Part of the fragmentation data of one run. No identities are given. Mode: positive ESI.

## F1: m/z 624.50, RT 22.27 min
621.4150 (44) | 620.4449 (42)
619.4796 (66) | 618.4666 (26)
617.4608 (53) | 616.4587 (38)
615.4599 (67) | 615.3501 (46)
614.4481 (32) | 613.4464 (54)
611.4694 (38) | 611.1818 (29)
610.4698 (39) | 610.1860 (49)
609.4619 (78) | 608.4597 (38)
607.4471 (66) | 606.4294 (52)
605.4229 (100) | 604.4080 (38)
603.5324 (25) | 603.4075 (72)
602.3931 (29) | 601.3892 (42)
593.4752 (45) | 591.4634 (53)
589.4474 (31) | 576.4684 (34)
575.4687 (68) | 573.4536 (39)
571.4349 (24) | 557.4563 (28)
547.4691 (25) | 355.0721 (31)
281.2470 (24) | 279.2322 (50)

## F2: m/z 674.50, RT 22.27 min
672.5123 (15) | 672.4139 (9)
671.4145 (31) | 670.4777 (7)
670.4005 (7) | 669.3970 (13)
668.4595 (7) | 667.4438 (15)
666.4470 (24) | 665.4399 (33)
664.4467 (28) | 663.4424 (52)
662.4108 (17) | 661.3960 (41)
660.4224 (13) | 659.4240 (31)
658.4845 (11) | 657.4282 (20)
656.4904 (7) | 655.4434 (13)
654.4664 (16) | 653.4612 (30)
653.3068 (7) | 652.4614 (42)
651.4580 (100) | 650.4548 (39)
633.4660 (8) | 607.3860 (9)
495.2570 (7) | 429.0810 (6)
381.1436 (8) | 307.2604 (24)
184.0715 (12)

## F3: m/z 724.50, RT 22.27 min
724.4977 (12) | 722.5132 (27)
721.5063 (31) | 720.5532 (23)
719.5550 (11) | 718.5571 (15)
718.4816 (15) | 717.5261 (24)
717.4526 (22) | 716.5588 (36)
716.4509 (35) | 715.4453 (74)
714.4484 (13) | 713.4557 (19)
711.5160 (15) | 711.4230 (13)
709.4493 (18) | 707.4892 (33)
707.3812 (16) | 706.5137 (24)
705.4797 (27) | 704.4995 (16)
703.5259 (14) | 703.4330 (14)
702.4227 (9) | 701.4286 (41)
700.4950 (11) | 627.3854 (9)
307.2633 (27) | 184.0736 (100)

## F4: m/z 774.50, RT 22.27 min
772.5713 (4) | 770.5209 (6)
769.5661 (4) | 768.5911 (6)
767.5737 (3) | 766.5796 (6)
762.5973 (5) | 761.5914 (17)
760.5840 (45) | 759.5775 (68)
759.4556 (3) | 758.5718 (100)
757.5570 (4) | 756.5543 (4)
739.4663 (4) | 738.4670 (6)
737.4576 (10) | 185.0774 (7)
184.0737 (34)

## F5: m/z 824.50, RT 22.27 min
822.5491 (61) | 821.5341 (49)
820.5308 (100) | 819.5858 (14)
818.6046 (13) | 817.5606 (11)
816.5601 (10) | 815.5577 (9)
814.5682 (14) | 813.5850 (18)
812.6656 (10) | 812.5919 (19)
811.6117 (54) | 810.6010 (86)
809.5926 (52) | 808.5856 (79)
807.5760 (58) | 806.5718 (99)
805.5485 (36) | 804.5412 (44)
803.4966 (23) | 802.5460 (6)
801.5538 (16) | 800.5367 (14)
789.4743 (6) | 785.4532 (7)
763.4720 (12) | 762.4518 (8)
761.4551 (18) | 745.4822 (6)
184.0746 (61) | 157.1232 (10)

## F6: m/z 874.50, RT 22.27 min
872.5524 (14) | 871.5928 (9)
870.6042 (17) | 870.5336 (15)
869.6716 (4) | 869.5599 (12)
868.6199 (4) | 867.5565 (7)
866.5913 (5) | 866.5293 (5)
865.5398 (5) | 864.5361 (4)
863.5789 (5) | 861.5851 (7)
860.5590 (10) | 859.5955 (14)
858.5735 (17) | 857.5529 (19)
856.5768 (18) | 855.5554 (19)
854.5497 (26) | 853.5487 (35)
853.4673 (5) | 852.5479 (58)
851.5460 (100) | 850.5695 (19)
797.5212 (7) | 796.5268 (8)
605.5684 (5) | 604.5337 (5)
603.5295 (16) | 575.4924 (4)

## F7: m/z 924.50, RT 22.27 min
922.0172 (14) | 921.4851 (25)
920.6845 (15) | 920.5815 (20)
918.6132 (16) | 917.5815 (39)
916.6317 (33) | 916.5381 (14)
915.6509 (11) | 915.5844 (12)
914.6183 (38) | 913.5496 (13)
911.5366 (18) | 911.4274 (16)
910.6193 (14) | 909.5934 (24)
908.5888 (21) | 907.6692 (11)
907.5323 (18) | 906.5501 (11)
905.5546 (22) | 905.2772 (12)
904.5541 (28) | 904.4931 (16)
903.5309 (63) | 902.5318 (35)
901.5151 (100) | 900.7350 (13)
629.5562 (20) | 561.4159 (16)
469.3810 (17) | 429.0824 (11)
309.2827 (12)

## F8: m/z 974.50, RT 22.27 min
974.5140 (50) | 968.6625 (53)
967.6450 (57) | 967.5089 (36)
965.4981 (61) | 963.7314 (35)
963.5524 (39) | 962.7010 (61)
959.6643 (34) | 958.6512 (57)
958.5406 (40) | 957.5879 (33)
956.5987 (100) | 955.6710 (47)
955.5800 (51) | 954.6361 (43)
953.9319 (43) | 953.6290 (61)
953.5748 (67) | 952.6839 (45)
951.6273 (41) | 951.4929 (37)
545.2952 (50) | 543.2797 (35)
534.3690 (50) | 527.3019 (35)
524.2571 (32) | 523.2512 (45)
521.4164 (32) | 519.3174 (37)
516.4346 (33) | 515.3726 (32)
507.2892 (32) | 505.3289 (43)
489.3543 (35) | 469.3822 (36)

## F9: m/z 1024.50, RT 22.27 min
1022.7433 (36) | 1021.7106 (38)
1019.7194 (39) | 1017.7063 (23)
1016.5677 (20) | 1015.6384 (54)
1014.6196 (19) | 1013.6716 (36)
1012.5722 (36) | 1011.6756 (36)
1009.6976 (24) | 1009.5967 (23)
1007.7759 (44) | 1007.6017 (29)
1006.6652 (70) | 1004.6800 (23)
1003.6482 (32) | 1002.6956 (19)
1001.6074 (26) | 997.6666 (29)
615.3340 (26) | 599.3613 (21)
591.3536 (20) | 580.3895 (37)
578.3881 (42) | 577.3865 (100)
575.3707 (29) | 569.3211 (27)
561.4181 (56) | 557.3520 (29)
551.3750 (24) | 541.4234 (21)
521.4305 (20) | 503.4147 (21)
489.3553 (20)

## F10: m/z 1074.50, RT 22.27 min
1072.7389 (16) | 1068.6600 (27)
1067.7649 (15) | 1067.6345 (27)
1065.6981 (16) | 1063.6958 (18)
1062.7025 (40) | 1061.6505 (21)
1057.6871 (16) | 1057.6028 (21)
1052.5819 (23) | 621.3334 (20)
616.3598 (18) | 615.3447 (49)
599.3853 (23) | 595.3400 (18)
581.2360 (16) | 579.3928 (29)
578.3954 (25) | 577.3881 (44)
562.4267 (26) | 561.4149 (100)
557.3561 (19) | 556.4629 (31)
554.3970 (15) | 551.3615 (15)
543.2947 (16) | 539.4384 (37)
537.4146 (24) | 536.4211 (19)
534.4180 (16) | 533.3639 (16)
522.4256 (17) | 521.4230 (45)
515.4261 (17) | 503.4063 (18)

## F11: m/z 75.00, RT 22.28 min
72.0800 (4) | 72.0436 (5)
71.0701 (3) | 70.0661 (5)
69.0448 (12) | 65.0391 (7)
61.0299 (17) | 60.0820 (6)
60.0457 (27) | 59.0491 (100)
55.0557 (4) | 53.0390 (12)
53.0019 (15) | 51.0238 (5)

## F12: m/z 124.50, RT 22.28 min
122.0950 (64) | 121.0868 (14)
121.0638 (13) | 121.0264 (36)
120.0778 (16) | 118.0844 (70)
117.0511 (14) | 115.0531 (17)
114.0914 (26) | 109.0093 (46)
108.0792 (37) | 107.0696 (16)
106.0643 (32) | 105.0684 (13)
103.0505 (12) | 100.0764 (17)
93.0561 (40) | 92.0479 (17)
91.0536 (43) | 89.0614 (15)
80.0488 (19) | 79.0537 (28)
78.0370 (17) | 77.0365 (52)
73.0641 (35) | 72.0799 (18)
69.0698 (13) | 67.0517 (16)
65.0377 (74) | 60.0444 (17)
59.0716 (18) | 59.0486 (100)
58.0647 (40) | 58.0263 (14)
53.0379 (13) | 51.0220 (13)

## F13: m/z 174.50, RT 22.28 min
171.0992 (6) | 170.0945 (12)
163.1438 (9) | 161.1304 (10)
159.1576 (9) | 158.1528 (100)
158.0969 (7) | 157.0792 (7)
156.0775 (5) | 152.1414 (7)
150.0261 (5) | 149.0214 (22)
143.0708 (5) | 135.1154 (11)
133.0986 (6) | 132.0796 (6)
131.0859 (6) | 121.1003 (6)
119.0841 (7) | 117.0605 (5)
115.0518 (8) | 109.0989 (5)
107.0831 (6) | 102.0894 (10)
95.0837 (7) | 93.0622 (16)
91.0525 (10) | 89.0638 (5)
81.0687 (9) | 79.0528 (6)
77.0373 (6) | 73.0639 (6)
69.0686 (5) | 67.0530 (6)
57.0692 (9) | 55.0528 (9)

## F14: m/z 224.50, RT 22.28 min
220.1825 (32) | 219.1779 (22)
207.1727 (37) | 206.1633 (22)
205.1591 (100) | 197.1906 (17)
189.1656 (17) | 187.1487 (20)
179.1438 (17) | 167.1085 (17)
163.1477 (60) | 161.1351 (14)
159.0679 (18) | 149.0965 (28)
149.0243 (73) | 145.1014 (27)
135.1167 (32) | 135.0833 (32)
133.1000 (25) | 131.0857 (39)
123.1171 (19) | 121.1025 (31)
119.0864 (15) | 109.1022 (19)
107.0860 (34) | 105.0698 (16)
95.0862 (32) | 93.0711 (45)
91.0553 (29) | 83.0859 (14)
81.0700 (31) | 79.0539 (28)
77.0383 (18) | 69.0701 (17)
67.0549 (32) | 55.0549 (19)

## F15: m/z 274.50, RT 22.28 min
271.2826 (9) | 270.2807 (39)
263.2371 (5) | 256.3034 (6)
251.2042 (4) | 205.0862 (6)
158.1547 (7) | 150.0289 (17)
149.0239 (100) | 137.1335 (3)
135.1164 (5) | 123.1174 (4)
121.1008 (5) | 121.0294 (5)
109.1016 (4) | 107.0866 (4)
95.0860 (8) | 93.0704 (4)
83.0857 (4) | 81.0698 (10)
71.0860 (4) | 69.0694 (4)
67.0549 (7) | 57.0698 (7)

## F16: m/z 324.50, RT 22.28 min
319.2845 (17) | 316.2601 (13)
315.2521 (34) | 314.2777 (16)
313.3629 (20) | 313.2715 (33)
312.3596 (100) | 312.3117 (15)
307.2638 (42) | 305.2442 (13)
304.3008 (17) | 299.2590 (15)
283.2661 (13) | 282.2505 (16)
281.2470 (74) | 279.2342 (25)
271.2395 (13) | 270.2802 (14)
263.2368 (17) | 241.1783 (37)
191.1747 (11) | 185.1161 (52)
147.1149 (14) | 147.0805 (12)
139.1099 (19) | 135.1146 (12)
121.0990 (20) | 119.0828 (15)
109.0993 (16) | 107.0797 (17)
95.0836 (23) | 83.0837 (14)
81.0691 (22) | 69.0686 (21)
67.0534 (12) | 57.0691 (13)

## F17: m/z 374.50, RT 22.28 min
372.3462 (40) | 370.3317 (46)
369.3361 (55) | 365.2874 (28)
364.3137 (38) | 363.3129 (79)
361.2705 (30) | 358.3027 (27)
357.2962 (88) | 354.3339 (32)
343.2616 (44) | 340.3553 (24)
339.2896 (94) | 338.3448 (23)
335.2979 (21) | 319.2632 (31)
281.2465 (94) | 266.2547 (21)
265.2509 (89) | 263.2363 (44)
247.2422 (42) | 245.2265 (24)
163.1465 (21) | 151.1000 (33)
149.1309 (21) | 149.0224 (100)
135.1167 (36) | 133.0996 (26)
123.1159 (24) | 121.1002 (33)
119.0848 (23) | 109.1008 (25)
95.0861 (39) | 83.0844 (23)
81.0693 (36) | 69.0688 (24)

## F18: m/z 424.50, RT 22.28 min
421.3600 (43) | 420.3357 (16)
419.3340 (46) | 417.3368 (41)
415.3568 (43) | 413.3407 (45)
412.3246 (17) | 411.3242 (60)
410.3304 (16) | 409.3297 (45)
407.3422 (27) | 406.3730 (40)
405.3687 (100) | 404.3586 (20)
403.3573 (83) | 401.3427 (25)
399.3288 (20) | 393.3264 (21)
391.3292 (31) | 389.3398 (26)
388.3275 (22) | 387.3306 (56)
385.3144 (18) | 375.3239 (20)
369.3333 (35) | 363.3315 (19)
299.2550 (16) | 283.2630 (25)
281.2493 (46) | 279.2321 (19)
263.2382 (27) | 195.1240 (20)
171.1374 (65) | 149.0240 (22)
133.0986 (19) | 121.1011 (16)

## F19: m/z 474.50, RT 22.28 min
470.3965 (24) | 469.3910 (65)
467.3771 (38) | 465.3713 (39)
464.3737 (24) | 463.3761 (35)
461.3822 (23) | 457.3688 (49)
451.3790 (27) | 449.3653 (45)
448.3521 (23) | 447.3520 (59)
445.3695 (25) | 439.3626 (40)
435.3743 (22) | 434.3736 (37)
433.3696 (100) | 432.3572 (24)
431.3560 (59) | 429.3414 (31)
421.3706 (61) | 419.3582 (23)
416.3620 (39) | 415.3591 (93)
413.3438 (29) | 405.3681 (27)
404.3646 (22) | 403.3596 (75)
283.1776 (33) | 281.2488 (24)
279.2337 (26) | 263.2402 (32)
239.1506 (27) | 223.1709 (68)
163.1485 (23) | 133.0956 (24)

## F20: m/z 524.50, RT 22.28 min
522.4245 (66) | 521.4199 (100)
520.4080 (17) | 519.4052 (39)
518.3953 (11) | 517.3848 (30)
515.3749 (21) | 509.3809 (11)
507.3444 (28) | 506.3327 (11)
505.4201 (16) | 505.3303 (30)
504.4129 (46) | 503.4086 (96)
502.3994 (28) | 501.3948 (72)
499.3850 (14) | 493.3903 (12)
487.4124 (11) | 486.4040 (14)
485.4000 (39) | 483.3830 (13)
475.3898 (15) | 467.3898 (31)
465.3741 (18) | 457.4017 (15)
391.3575 (32) | 379.2877 (15)
375.3629 (11) | 361.2838 (11)
343.2636 (11) | 281.2481 (19)
279.2324 (18) | 263.2386 (16)
223.1698 (17) | 199.1691 (16)

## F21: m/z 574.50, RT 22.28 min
571.4344 (7) | 565.4388 (12)
564.4320 (10) | 563.4271 (29)
562.4173 (41) | 561.4115 (100)
560.3887 (18) | 559.3838 (47)
558.3682 (16) | 557.4514 (10)
557.3646 (33) | 556.4465 (8)
555.3984 (23) | 554.3936 (21)
553.3880 (47) | 552.3758 (7)
551.6329 (6) | 551.3717 (17)
550.6290 (10) | 547.4393 (9)
545.4290 (8) | 539.4360 (15)
537.4249 (10) | 535.4029 (7)
523.4333 (7) | 522.4271 (15)
521.4219 (36) | 519.4080 (9)
504.4157 (7) | 503.4095 (17)
419.3521 (7) | 391.3568 (8)
279.2329 (20) | 239.1648 (7)

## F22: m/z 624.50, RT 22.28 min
621.4133 (51) | 620.4462 (34)
619.4798 (47) | 618.4412 (30)
617.4642 (43) | 617.3668 (35)
616.4623 (33) | 615.4557 (64)
615.3417 (38) | 614.4459 (33)
613.4410 (65) | 611.4587 (53)
611.1793 (38) | 610.4578 (43)
610.1865 (61) | 609.4598 (100)
608.4548 (44) | 607.4469 (82)
606.4326 (60) | 605.4227 (100)
604.4075 (39) | 603.4047 (77)
601.3867 (57) | 593.4763 (62)
592.4589 (33) | 591.4585 (73)
589.4419 (39) | 576.4696 (45)
575.4644 (94) | 574.4518 (32)
573.4494 (61) | 557.4555 (37)
355.0681 (42) | 297.2410 (37)
281.2451 (34) | 279.2318 (72)

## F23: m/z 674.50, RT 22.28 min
672.5244 (18) | 672.4221 (12)
671.4220 (28) | 670.5192 (6)
669.3940 (21) | 667.4399 (20)
666.4459 (20) | 665.4421 (36)
664.4443 (28) | 663.4484 (50)
662.4171 (18) | 661.4027 (39)
660.4296 (11) | 659.4276 (19)
659.3753 (6) | 658.4563 (5)
657.4531 (11) | 656.4566 (5)
655.4481 (15) | 654.4637 (16)
653.4641 (28) | 652.4659 (39)
651.4599 (100) | 650.4651 (37)
633.4590 (9) | 607.3970 (10)
551.3339 (6) | 429.0898 (5)
381.1550 (9) | 309.2642 (6)
308.2660 (6) | 307.2636 (17)
184.0722 (9)

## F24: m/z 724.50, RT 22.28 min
722.4984 (18) | 721.5018 (27)
720.4871 (10) | 719.5284 (21)
718.5554 (13) | 718.4683 (11)
717.5565 (29) | 717.4514 (20)
716.5490 (36) | 716.4480 (28)
715.4428 (65) | 714.5104 (9)
713.4550 (13) | 711.4932 (16)
711.3973 (11) | 709.5173 (13)
709.4373 (15) | 708.4936 (9)
707.4710 (23) | 706.5019 (21)
705.4677 (30) | 703.5557 (10)
703.4358 (22) | 702.5408 (14)
702.4221 (12) | 701.4293 (41)
700.5375 (10) | 307.2619 (22)
184.0732 (100)

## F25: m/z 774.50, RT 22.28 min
772.5642 (4) | 771.5135 (4)
770.5292 (7) | 769.5702 (4)
768.5858 (5) | 766.5765 (7)
762.5924 (5) | 761.5921 (18)
760.5839 (45) | 759.5753 (72)
758.5706 (100) | 756.5421 (4)
739.4651 (3) | 738.4600 (6)
737.4543 (12) | 185.0773 (7)
184.0733 (34)

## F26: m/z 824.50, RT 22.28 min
822.5405 (67) | 821.5297 (54)
820.5270 (95) | 819.5810 (5)
819.5266 (8) | 818.5745 (10)
817.5739 (18) | 816.5837 (12)
815.5737 (9) | 814.5804 (16)
813.5968 (22) | 812.6122 (22)
812.5282 (7) | 811.6054 (51)
810.6008 (89) | 809.5799 (57)
808.5837 (94) | 807.5751 (62)
806.5712 (100) | 805.5480 (23)
804.5435 (42) | 803.4993 (16)
802.5506 (6) | 801.5642 (15)
800.5469 (14) | 785.4587 (6)
764.4837 (7) | 763.4661 (8)
761.4526 (16) | 185.0769 (6)
184.0734 (66) | 157.1226 (9)

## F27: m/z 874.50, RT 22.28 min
872.5552 (17) | 871.6326 (10)
871.5659 (14) | 870.5611 (11)
870.4889 (8) | 869.5724 (9)
869.5045 (6) | 868.6271 (6)
868.5440 (8) | 866.5764 (15)
865.6096 (13) | 863.5681 (8)
860.5628 (8) | 859.5439 (19)
858.5748 (14) | 858.5110 (7)
857.5679 (24) | 856.6230 (8)
856.5134 (10) | 855.5621 (28)
854.5456 (25) | 854.2494 (6)
853.5482 (31) | 852.5524 (63)
852.2284 (7) | 851.5491 (100)
851.2532 (6) | 850.5923 (11)
796.5361 (8) | 605.5536 (8)
604.5282 (12) | 603.5331 (25)
578.5287 (7)

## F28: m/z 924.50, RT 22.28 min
922.7039 (12) | 921.6157 (12)
921.5386 (10) | 921.4402 (9)
919.5009 (15) | 916.4995 (17)
914.6356 (11) | 913.5842 (19)
913.4708 (12) | 912.5620 (18)
911.5749 (19) | 911.4601 (11)
910.6268 (8) | 909.5795 (13)
908.6435 (11) | 908.4786 (8)
907.5689 (15) | 906.7206 (12)
906.5094 (14) | 905.5837 (8)
905.5229 (17) | 904.5709 (12)
903.5378 (53) | 902.5255 (65)
901.5135 (100) | 797.5204 (10)
796.5426 (12) | 627.5383 (16)
469.3927 (10)

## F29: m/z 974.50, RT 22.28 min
972.7243 (89) | 972.5922 (47)
972.3530 (37) | 971.7365 (46)
971.3641 (42) | 970.3195 (42)
969.7060 (47) | 969.6026 (70)
968.6279 (49) | 967.6580 (63)
965.6910 (35) | 964.6766 (37)
963.8063 (49) | 963.6851 (33)
963.4935 (79) | 961.6134 (32)
960.6395 (35) | 960.4480 (37)
958.5834 (37) | 955.6888 (56)
955.5052 (42) | 954.6454 (49)
954.5703 (60) | 954.0634 (37)
953.7711 (65) | 952.5911 (49)
951.5931 (63) | 599.4047 (33)
561.4294 (52) | 551.3269 (42)
543.2894 (38) | 527.3170 (48)
523.2642 (60) | 521.4109 (50)
507.2892 (100) | 505.3281 (51)

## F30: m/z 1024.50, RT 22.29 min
1021.6889 (61) | 1019.7497 (41)
1018.6686 (41) | 1014.5846 (89)
1013.6133 (72) | 1012.6965 (46)
1012.6009 (36) | 1011.5594 (100)
1010.7098 (38) | 1010.5033 (72)
1009.6586 (90) | 1008.7020 (71)
1007.6598 (61) | 1006.6050 (87)
1005.7145 (38) | 1003.6452 (76)
615.3375 (40) | 599.3676 (79)
597.3475 (47) | 579.3942 (46)
578.4100 (41) | 577.3878 (95)
575.3197 (35) | 573.3323 (44)
570.3040 (46) | 562.4218 (56)
561.4129 (88) | 556.4519 (38)
555.3392 (53) | 543.2830 (45)
539.4348 (45) | 537.4128 (52)
535.3488 (37) | 515.4194 (33)
505.3225 (34) | 501.3969 (40)

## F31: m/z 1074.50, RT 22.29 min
1071.7753 (44) | 1071.6742 (23)
1069.6549 (39) | 1068.6868 (34)
1067.6614 (33) | 1065.7261 (38)
1064.7339 (47) | 1063.7231 (36)
1062.7314 (32) | 1060.2396 (29)
1059.7133 (27) | 617.3359 (22)
616.4650 (23) | 615.3437 (44)
613.3297 (21) | 601.3904 (34)
599.3667 (34) | 593.3831 (25)
579.4194 (20) | 578.3934 (37)
577.3845 (100) | 562.4161 (32)
561.4109 (73) | 559.3694 (33)
557.4655 (28) | 557.3541 (42)
556.4581 (63) | 553.3860 (44)
551.3622 (27) | 540.4292 (32)
539.4262 (71) | 537.4171 (56)
531.3364 (23) | 522.4277 (42)
521.4196 (97) | 515.4347 (25)

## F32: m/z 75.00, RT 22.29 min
70.0629 (8) | 69.0438 (19)
68.0477 (3) | 65.0383 (6)
61.0271 (8) | 60.0426 (31)
59.0483 (100) | 58.0645 (3)
57.0314 (4) | 55.0524 (7)
53.0373 (13) | 53.0009 (10)
52.8376 (4) | 51.0218 (4)

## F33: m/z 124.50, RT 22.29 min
122.0953 (65) | 121.0902 (19)
121.0283 (38) | 120.0806 (23)
119.0810 (14) | 118.0850 (47)
116.0638 (13) | 115.0523 (12)
114.0896 (13) | 109.0728 (29)
109.0099 (34) | 108.0798 (36)
107.0738 (37) | 106.0637 (33)
105.0675 (12) | 104.0523 (11)
103.0511 (11) | 102.0905 (11)
93.0597 (30) | 93.0383 (11)
92.0472 (13) | 91.0543 (27)
81.0688 (14) | 80.0482 (13)
79.0529 (21) | 78.0359 (11)
77.0374 (38) | 73.0644 (38)
67.0466 (21) | 65.0371 (67)
61.0291 (11) | 60.0432 (12)
59.0486 (100) | 58.0647 (33)
55.0533 (18) | 51.0220 (11)

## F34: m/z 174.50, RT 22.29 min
172.1013 (8) | 170.0957 (17)
161.1335 (10) | 159.1572 (11)
159.0994 (6) | 158.1545 (100)
158.0988 (11) | 157.0865 (6)
156.0881 (7) | 152.1436 (10)
151.1119 (6) | 150.0304 (6)
149.0232 (22) | 135.1054 (16)
133.1031 (7) | 128.0627 (6)
121.1002 (7) | 121.0290 (6)
120.0819 (6) | 119.0846 (6)
117.0648 (7) | 115.0550 (6)
107.0847 (8) | 105.0701 (9)
102.0908 (15) | 95.0819 (8)
93.0673 (12) | 91.0537 (8)
89.0581 (6) | 81.0696 (15)
79.0554 (8) | 73.0650 (8)
69.0699 (7) | 67.0547 (10)
57.0696 (10) | 55.0541 (9)

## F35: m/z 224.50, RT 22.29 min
220.1832 (21) | 219.1748 (19)
217.1076 (14) | 207.1731 (28)
206.1599 (27) | 205.1594 (100)
203.1449 (14) | 189.1659 (25)
187.1483 (24) | 179.1453 (20)
177.1294 (13) | 167.1079 (13)
163.1486 (60) | 161.1343 (19)
149.0986 (24) | 149.0244 (75)
145.1017 (23) | 135.1179 (30)
135.0810 (29) | 133.1005 (27)
131.0864 (17) | 123.1172 (17)
121.1030 (43) | 119.0863 (22)
109.1013 (19) | 107.0849 (34)
105.0697 (12) | 95.0856 (33)
93.0702 (62) | 91.0553 (34)
81.0700 (42) | 79.0539 (36)
69.0702 (21) | 67.0545 (32)
57.0706 (16) | 55.0546 (20)

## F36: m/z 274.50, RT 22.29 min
271.2845 (9) | 270.2810 (34)
263.2390 (11) | 261.2225 (6)
256.3010 (5) | 251.2019 (6)
245.2265 (8) | 205.0869 (6)
163.1474 (4) | 158.1545 (7)
150.0274 (12) | 149.1319 (3)
149.0240 (100) | 147.1165 (3)
137.1325 (3) | 135.1161 (6)
133.1017 (5) | 123.1169 (6)
121.1021 (6) | 121.0302 (3)
119.0862 (4) | 109.1013 (6)
107.0861 (4) | 97.1017 (4)
95.0860 (13) | 93.0701 (5)
91.0554 (3) | 83.0861 (5)
81.0704 (15) | 79.0545 (4)
71.0854 (4) | 69.0696 (7)
67.0547 (12) | 57.0704 (8)
55.0542 (5)

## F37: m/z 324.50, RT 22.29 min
321.3005 (13) | 319.2783 (15)
315.2496 (35) | 313.3641 (17)
313.2741 (52) | 312.3614 (100)
309.2432 (15) | 307.2642 (29)
301.1377 (14) | 282.2494 (29)
281.2471 (88) | 279.2289 (32)
277.2189 (14) | 270.2799 (16)
264.2395 (14) | 263.2340 (27)
245.2241 (14) | 241.1812 (37)
185.1168 (48) | 147.0806 (18)
139.1116 (27) | 137.1318 (13)
135.1176 (13) | 133.1025 (13)
123.1166 (18) | 121.1007 (25)
111.1181 (14) | 109.1016 (20)
107.0845 (13) | 97.1004 (16)
95.0850 (34) | 83.0848 (13)
81.0702 (27) | 69.0706 (16)
67.0543 (17) | 57.0700 (20)

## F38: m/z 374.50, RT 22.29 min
372.3391 (37) | 370.3349 (39)
369.3307 (57) | 365.2818 (34)
364.3077 (29) | 363.3160 (88)
361.2757 (61) | 359.2898 (25)
358.2976 (43) | 357.2951 (92)
343.2619 (55) | 339.2861 (100)
335.2881 (22) | 333.2808 (23)
283.2592 (24) | 282.2507 (22)
281.2468 (94) | 265.2524 (91)
263.2350 (37) | 247.2400 (63)
245.2285 (30) | 151.0995 (23)
149.1308 (23) | 149.0223 (85)
147.1165 (22) | 135.1160 (40)
133.0976 (42) | 129.0529 (23)
123.1162 (25) | 121.0993 (35)
109.1001 (28) | 97.0995 (23)
95.0843 (39) | 81.0694 (40)
69.0693 (27) | 67.0535 (24)

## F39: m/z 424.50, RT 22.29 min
421.3640 (39) | 420.3367 (17)
419.3400 (39) | 417.3373 (33)
415.3570 (52) | 414.3438 (13)
413.3401 (43) | 412.3334 (14)
411.3287 (52) | 409.3298 (54)
407.3351 (30) | 406.3722 (40)
405.3707 (100) | 404.3602 (26)
403.3572 (81) | 402.3427 (13)
401.3430 (36) | 399.3239 (19)
393.3272 (21) | 391.3409 (32)
389.3424 (32) | 388.3322 (14)
387.3297 (48) | 385.3109 (18)
369.3312 (30) | 307.2626 (14)
283.2610 (23) | 281.2490 (30)
279.2335 (13) | 263.2390 (14)
245.2267 (16) | 195.1253 (22)
171.1390 (55) | 149.0246 (16)
135.1171 (14) | 133.0989 (15)

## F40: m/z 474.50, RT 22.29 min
470.3960 (33) | 469.3894 (71)
467.3778 (38) | 465.3696 (35)
463.3792 (24) | 459.3821 (18)
457.3694 (42) | 451.3772 (25)
449.3640 (31) | 447.3505 (39)
445.3694 (19) | 443.3850 (17)
439.3594 (30) | 435.3741 (20)
434.3738 (40) | 433.3690 (100)
431.3545 (48) | 429.3497 (21)
421.3676 (49) | 417.3669 (22)
416.3647 (35) | 415.3588 (99)
413.3435 (22) | 405.3726 (23)
404.3622 (19) | 403.3576 (51)
397.3468 (18) | 391.3563 (18)
291.2357 (18) | 283.1773 (26)
281.2497 (19) | 279.2344 (23)
263.2395 (25) | 239.1515 (23)
223.1711 (46) | 133.0955 (23)

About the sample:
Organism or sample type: Homo sapiens
Acquired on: TripleTOF 5600+
Sample: clinical group: NASH without carcinoma; method: SWATH positive mode; material: serum
Project: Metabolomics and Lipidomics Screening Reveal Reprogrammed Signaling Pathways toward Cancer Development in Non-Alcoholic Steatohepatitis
